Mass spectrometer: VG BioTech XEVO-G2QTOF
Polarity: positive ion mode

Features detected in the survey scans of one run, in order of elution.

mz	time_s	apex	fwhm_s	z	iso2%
145.049	375	1.8e2	7	-	-
733.371	375	1.5e2	8	-	-
205.199	375	1.4e2	5	-	-
203.177	376	7.0e2	4	-	-
175.148	376	2.8e2	11	-	-
585.242	376	2.2e2	5	-	-
425.259	376	2.1e2	10	-	-
657.268	376	1.9e2	7	-	-
453.255	377	8.1e2	10	-	-
487.270	377	4.2e2	6	-	-
241.212	377	3.7e2	6	-	-
963.360	377	2.5e2	4	-	-
173.132	377	2.4e2	15	-	-
489.276	377	2.3e2	8	-	-
671.334	377	2.3e2	13	-	-
411.327	379	7.9e2	7	-	-
489.286	379	3.1e2	6	-	-
421.236	379	2.8e2	7	-	-
469.267	379	2.5e2	8	-	-
506.185	379	2.2e2	5	-	-
689.358	379	2.1e2	6	-	-
253.189	379	2.1e2	8	-	-
113.100	379	1.6e2	4	-	-
568.222	379	1.5e2	4	-	-
147.930	379	1.4e2	16	-	-
277.210	379	1.4e2	5	-	-
393.317	379	5.0e2	6	-	-
547.194	379	4.6e2	5	-	-
423.276	379	4.0e2	6	-	-
217.196	379	3.9e2	11	-	-
429.343	379	2.7e2	6	-	-
421.276	379	2.6e2	8	-	-
549.275	379	2.6e2	4	-	-
449.222	379	2.4e2	2	-	-
293.222	379	1.9e2	6	-	-
205.194	379	1.7e2	4	-	-
312.240	379	1.5e2	4	-	-
287.205	379	1.5e2	10	-	-
283.200	379	1.5e2	4	-	-
437.262	379	5.6e2	4	-	-
455.282	379	5.2e2	2	-	-
549.263	379	3.5e2	5	-	-
439.298	379	2.2e2	7	-	-
509.278	379	2.0e2	6	-	-
572.365	379	1.9e2	2	-	-
485.240	379	1.4e2	5	-	-
455.276	380	4.8e2	10	-	-
473.295	380	2.9e2	12	-	-
483.236	380	1.9e2	18	-	-
283.171	380	1.7e2	4	-	-
424.293	380	1.7e2	6	-	-
599.283	380	6.5e2	4	-	-
393.309	380	5.2e2	5	-	-
547.249	380	4.7e2	3	-	-
600.296	380	4.7e2	5	-	-
551.236	380	4.7e2	5	-	-
445.260	380	3.0e2	11	-	-
187.095	380	2.7e2	3	-	-
571.366	380	2.4e2	8	-	-
436.246	380	2.3e2	9	-	-
155.087	380	1.9e2	9	-	-
1015.518	381	8.4e2	4	-	-
527.244	381	7.5e2	8	-	-
426.312	381	6.2e2	8	-	-
203.179	381	6.0e2	8	-	-
528.241	381	3.8e2	4	-	-
507.308	381	3.4e2	7	-	-
425.266	381	3.3e2	7	-	-
135.117	381	2.8e2	3	-	-
426.272	381	2.2e2	7	-	-
573.347	381	1.3e2	5	-	-
231.171	382	2.3e2	9	-	-
1155.186	382	1.4e2	10	-	-
269.193	383	3.8e2	7	-	-
284.171	383	2.7e2	5	-	-
265.158	383	2.4e2	5	-	-
187.147	383	1.8e2	7	-	-
151.112	383	1.3e2	7	-	-
283.168	384	5.8e2	7	-	-
975.548	384	5.6e2	6	-	-
139.074	384	4.1e2	4	-	-
185.081	384	3.1e2	6	-	-
533.215	384	2.6e2	6	-	-
271.235	384	1.3e2	9	-	-
407.297	387	9.3e2	7	1	-
609.271	387	5.6e2	8	-	-
187.061	387	3.7e2	4	-	-
209.153	387	2.1e2	7	-	-
171.139	387	1.8e2	6	-	-
223.167	387	1.7e2	11	-	-
109.027	387	1.6e2	9	-	-
288.247	387	1.5e2	9	-	-
149.929	387	1.4e2	11	-	-
535.295	387	5.0e2	12	1	-
130.008	387	2.6e2	12	-	-
409.314	387	2.0e2	2	-	-
125.097	387	2.0e2	7	-	-
405.269	387	1.8e2	7	-	-
503.261	387	1.4e2	6	-	-
707.356	388	4.3e2	3	-	-
